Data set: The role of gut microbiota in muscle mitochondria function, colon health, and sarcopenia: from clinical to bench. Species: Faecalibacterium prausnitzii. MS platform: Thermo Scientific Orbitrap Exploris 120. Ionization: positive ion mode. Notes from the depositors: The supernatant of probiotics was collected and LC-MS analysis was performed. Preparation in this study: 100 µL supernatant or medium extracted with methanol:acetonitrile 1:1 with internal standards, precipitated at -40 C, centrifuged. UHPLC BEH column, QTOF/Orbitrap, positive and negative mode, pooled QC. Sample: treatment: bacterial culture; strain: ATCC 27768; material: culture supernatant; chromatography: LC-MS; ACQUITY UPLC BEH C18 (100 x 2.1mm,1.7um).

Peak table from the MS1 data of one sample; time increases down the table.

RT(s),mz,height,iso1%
165,493.3,4.0e5,-
165,491.3,1.1e6,-
165,273.1,1.1e6,-
165,156.0,7.7e5,-
166,504.3,3.0e6,-
166,262.1,1.7e6,-
166,216.2,9.7e5,-
166,364.3,4.5e5,-
167,173.1,1.3e6,-
167,615.3,2.6e6,-
167,482.3,2.5e6,27
167,378.2,2.0e6,-
167,176.1,1.8e6,-
167,556.4,1.2e6,-
167,502.3,1.0e6,-
167,148.1,7.7e5,-
167,815.5,7.6e5,-
167,494.3,7.6e5,-
167,744.4,7.4e5,-
167,185.1,7.3e5,-
167,606.3,4.7e5,-
167,511.3,4.6e5,-
167,80.1,2.7e5,-
168,568.3,3.6e6,30
168,303.1,3.5e6,-
168,926.5,3.0e6,57
168,489.3,2.4e6,42
168,751.5,2.2e6,56
168,619.3,1.9e6,35
168,633.4,1.8e6,-
168,669.4,1.8e6,-
168,360.2,1.3e6,-
168,625.4,1.2e6,37
168,499.3,1.1e6,-
168,790.5,1.0e6,-
168,514.3,9.5e5,-
168,948.5,9.0e5,-
168,575.3,8.8e5,-
168,405.2,8.5e5,-
168,758.4,7.9e5,-
168,324.1,7.8e5,-
168,180.1,6.3e5,-
168,450.2,5.8e5,-
168,408.2,4.7e5,-
169,1059.6,2.8e6,65
169,326.2,2.7e6,-
169,547.3,2.4e6,-
169,164.1,1.2e6,-
169,510.3,7.7e5,-
169,1081.6,6.7e5,-
169,914.5,5.2e5,-
169,283.1,3.0e6,-
169,194.2,2.9e6,-
169,226.1,2.4e6,-
169,746.5,2.2e6,54
169,588.3,2.2e6,-
169,461.3,2.1e6,-
169,112.1,1.7e6,-
169,177.1,1.6e6,-
169,641.4,6.0e5,-
169,197.1,5.0e5,-
169,128.1,3.5e5,-
170,1181.7,2.5e6,64
170,212.1,1.8e6,-
170,200.2,1.6e6,-
170,904.5,1.1e6,-
170,859.5,1.1e6,-
171,326.7,1.8e6,-
171,273.2,1.3e6,-
171,760.5,1.1e6,-
171,728.4,8.5e5,-
171,444.2,7.9e5,-
171,755.5,6.6e5,53
171,961.6,4.5e5,-
171,752.9,2.2e5,-
171,893.6,3.0e6,68
171,135.0,1.3e6,-
171,930.5,9.6e5,43
171,312.2,8.9e5,-
171,302.2,8.8e5,-
171,225.1,7.9e5,-
171,187.1,4.9e5,-
171,163.1,4.2e5,-
172,456.3,3.6e6,25
172,74.9,3.0e6,-
172,710.5,3.0e6,-
172,208.2,2.3e6,14
172,472.3,2.0e6,-
172,102.1,1.9e6,-
172,435.2,1.7e6,-
172,89.5,1.4e6,-
172,365.2,1.4e6,-
172,171.1,1.1e6,-
172,880.5,1.1e6,46
172,75.0,9.0e5,-
172,106.0,8.1e5,-
172,76.7,4.4e5,-
172,375.2,3.6e5,-
172,866.5,3.6e5,-
172,951.6,3.5e5,-
173,465.3,3.0e6,-
173,827.4,2.7e6,58
173,70.1,1.8e6,-
173,776.5,1.4e6,37
173,417.2,1.3e6,-
173,843.3,7.2e5,-
173,540.2,6.2e5,-
173,129.1,4.6e5,-
173,604.3,3.0e6,34
173,415.3,2.6e6,28
173,371.2,2.6e6,-
173,288.2,1.5e6,-
173,267.1,1.4e6,-
173,427.2,1.3e6,24
173,441.2,1.1e6,-
173,272.2,9.5e5,-
173,289.1,7.3e5,-
173,308.1,3.0e5,-
174,618.4,8.5e5,-
174,623.3,5.0e5,-
174,819.4,3.8e5,-
175,143.1,1.9e6,-
175,714.4,1.8e6,39
175,1138.5,1.5e6,65
175,464.2,1.5e6,-
175,116.1,1.4e6,-
175,122.3,1.3e6,-
175,598.3,1.1e6,50
175,122.4,8.3e5,-
175,670.4,7.5e5,-
175,433.2,7.0e5,-
175,852.5,6.4e5,-
175,233.2,6.3e5,-
175,540.3,5.6e5,-
175,446.3,5.1e5,-
175,701.4,4.8e5,-
175,501.3,4.6e5,-
175,169.1,4.3e5,-
175,255.1,4.1e5,-
175,518.8,4.0e5,-
175,449.2,3.7e5,-
175,526.3,3.4e5,-
175,911.6,3.3e5,-
175,686.4,2.6e5,-
175,269.1,2.2e6,-
175,331.2,1.4e6,-
175,561.8,1.0e6,-
175,468.3,9.6e5,-
175,562.3,6.8e5,-
175,656.4,6.3e5,-
175,550.8,6.2e5,-
175,644.9,5.7e5,-
175,862.5,4.7e5,-
175,662.4,4.3e5,-
175,294.1,3.9e5,-
175,349.2,2.5e5,-
175,593.3,2.2e5,-
176,587.3,3.0e6,-
176,723.4,2.3e6,-
176,510.3,9.5e5,35
176,745.4,6.9e5,-
176,811.5,4.6e5,-
176,609.3,4.3e5,-
176,909.5,3.6e5,-
177,290.2,3.3e6,-
177,238.2,3.1e6,23
177,474.3,2.2e6,-
177,329.2,1.5e6,-
177,315.2,6.6e5,-
177,398.2,5.6e5,-
177,174.1,4.9e5,-
177,643.4,4.1e5,56
177,529.2,3.6e5,-
177,141.1,3.3e5,-
177,504.3,3.2e5,-
177,496.3,3.0e5,-
177,192.1,2.7e5,-
177,188.2,2.6e5,-
177,275.1,1.6e6,-
177,295.2,1.5e6,-
177,202.1,1.2e6,-
177,298.1,1.1e6,-
177,224.2,9.1e5,-
177,541.3,8.9e5,-
177,649.3,8.6e5,-
177,545.3,8.3e5,-
177,421.2,8.3e5,-
177,492.3,7.0e5,-
177,566.3,6.5e5,-
177,181.1,5.8e5,-
177,293.2,5.6e5,-
177,549.3,5.6e5,-
177,336.2,4.8e5,-
177,612.4,4.5e5,-
177,162.1,4.4e5,-
177,500.8,4.1e5,-
177,460.3,3.3e5,-
177,643.9,3.3e5,-
177,494.3,2.3e5,-
178,965.6,2.9e6,49
178,435.2,1.7e6,-
178,763.4,1.1e6,30
178,391.2,1.0e6,-
178,505.3,9.4e5,21
178,343.2,8.8e5,-
178,500.3,6.9e5,-
178,218.1,5.1e5,-
178,999.6,4.3e5,-
178,312.2,4.2e5,-
178,445.2,3.6e5,-
178,879.5,3.6e5,-
179,126.0,3.0e6,7
179,227.1,2.3e6,-
179,340.2,2.3e6,-
179,787.4,2.1e6,42
179,354.2,1.8e6,-
179,431.2,1.6e6,-
179,676.4,1.6e6,33
179,550.3,1.2e6,-
179,401.2,1.2e6,-
179,395.2,1.2e6,-
179,906.4,8.2e5,42
179,197.1,7.6e5,-
179,810.5,7.6e5,-
179,822.5,5.9e5,47
179,309.2,5.2e5,-
179,809.4,4.7e5,-
179,142.0,4.6e5,-
179,888.4,4.1e5,-
179,457.3,4.0e5,-
179,383.2,3.9e5,-
179,508.3,3.7e5,-
179,536.3,3.5e5,-
179,680.4,3.3e5,-
179,844.5,3.0e5,-
179,509.3,2.7e5,-
179,207.1,3.5e6,-
179,300.2,1.8e6,-
179,187.1,1.2e6,-
179,810.0,9.5e5,45
179,157.1,8.1e5,-
179,159.1,6.0e5,-
179,407.3,5.7e5,-
179,535.3,5.5e5,-
179,342.2,5.1e5,-
179,155.1,2.3e5,-
180,201.1,3.6e6,-
180,709.4,3.4e6,43
180,513.3,2.8e6,25
180,237.1,2.8e6,-
180,491.3,2.4e6,-
180,692.3,2.3e6,34
180,720.4,2.3e6,48
180,937.5,1.1e6,48
180,483.3,9.6e5,40
180,347.2,9.1e5,-
180,616.3,8.0e5,-
180,527.3,7.9e5,-
180,539.3,7.3e5,-
180,521.3,6.4e5,-
180,800.4,5.8e5,69
180,791.4,5.3e5,-
180,967.6,5.1e5,-
180,713.4,5.1e5,-
180,199.1,5.0e5,-
180,987.5,4.3e5,-
180,817.5,4.3e5,-
180,429.3,4.2e5,-
180,658.3,4.2e5,-
180,624.4,4.0e5,-
180,642.4,3.0e5,-
180,114.1,2.8e5,-
181,357.2,2.9e6,-
181,745.4,2.0e6,-
181,251.1,1.9e6,-
181,148.1,1.9e6,-
181,741.4,1.3e6,46
181,639.3,1.1e6,35
181,627.4,9.0e5,-
181,850.4,8.3e5,54
181,291.2,6.1e5,-
181,557.3,6.0e5,-
181,223.1,5.6e5,-
181,551.3,5.4e5,-
181,821.4,4.1e5,-
181,872.4,4.1e5,-
181,757.4,3.5e5,-
181,868.5,3.2e5,-
181,634.4,3.1e5,-
181,592.3,2.8e5,-
181,77.6,2.4e5,-
181,387.2,3.7e6,43
181,358.2,3.6e6,-
181,728.3,1.7e6,51
181,378.2,1.6e6,-
181,475.3,1.2e6,-
181,524.3,1.0e6,-
181,433.2,1.0e6,-
181,361.2,8.5e5,-
181,328.1,8.1e5,-
181,409.2,8.0e5,-
181,558.3,4.7e5,-
181,350.2,4.0e5,-
181,413.3,3.6e5,-
181,338.1,3.2e5,-
182,351.2,1.1e6,-
182,453.3,1.1e6,-
182,1001.5,9.3e5,46
182,905.5,6.7e5,-
182,761.4,4.8e5,62
182,241.1,4.3e5,-
183,195.1,2.3e6,-
183,744.3,2.0e6,-
183,123.0,1.5e6,-
183,147.0,1.5e6,-
183,331.2,7.4e5,-
183,655.3,6.4e5,-
183,344.1,5.2e5,-
183,829.5,3.0e5,-
183,425.2,3.1e6,-
183,348.1,2.9e6,-
183,673.3,2.5e6,-
183,265.1,2.0e6,-
183,284.1,1.6e6,-
183,144.1,1.5e6,-
183,228.2,1.4e6,-
183,272.2,1.2e6,-
183,591.3,1.0e6,-
183,774.3,1.0e6,-
183,303.1,9.5e5,-
183,488.3,9.2e5,-
183,186.1,9.0e5,-
183,739.4,8.2e5,-
183,777.4,7.9e5,-
183,381.2,7.6e5,-
183,1003.5,6.3e5,57
183,386.1,4.9e5,-
183,876.4,3.7e5,-
184,818.8,5.9e5,-
184,314.1,5.2e5,-
185,455.2,2.8e6,-
185,499.9,2.5e6,-
185,396.2,2.0e6,-
185,146.1,1.8e6,-
185,404.0,1.6e6,-
185,156.0,1.0e6,-
185,267.1,8.2e5,-
185,359.2,7.2e5,-
185,459.0,4.3e5,-
185,871.4,2.3e5,-
185,493.2,2.1e6,28
185,166.9,1.1e6,-
185,218.9,3.2e5,-
186,94.9,3.7e6,-
186,652.3,3.0e6,-
186,336.9,2.9e6,-
186,307.0,2.8e6,-
186,178.9,2.8e6,-
186,666.8,2.7e6,16
186,251.0,2.5e6,-
186,920.8,2.2e6,22
186,470.8,2.1e6,31
186,750.2,2.1e6,-
186,246.1,2.0e6,-
186,284.1,1.7e6,-
186,764.7,1.7e6,22
186,322.1,1.6e6,-
186,668.8,1.5e6,-
186,568.8,1.4e6,-
186,862.7,1.4e6,28
186,349.0,1.3e6,-
186,766.7,1.1e6,-
186,238.9,1.1e6,-
186,405.0,1.1e6,-
186,848.2,1.0e6,26
186,864.7,9.1e5,-
186,472.8,8.8e5,-
186,570.8,7.5e5,-
186,420.0,7.3e5,-
186,317.2,6.7e5,-
186,962.7,6.1e5,-
186,960.7,6.1e5,-
186,544.9,5.4e5,-
186,447.0,5.4e5,-
186,654.3,5.4e5,-
186,318.9,5.4e5,-
186,96.9,4.7e5,-
186,393.1,4.4e5,-
186,242.0,4.4e5,-
186,610.8,4.3e5,-
186,392.0,3.9e5,-
186,518.0,3.7e5,-
186,670.8,3.6e5,-
186,612.8,3.6e5,-
186,210.0,3.5e5,-
186,220.9,2.6e5,-
186,320.9,2.4e5,-
187,443.0,3.5e6,10
187,638.9,3.5e6,18
187,781.8,3.2e6,20
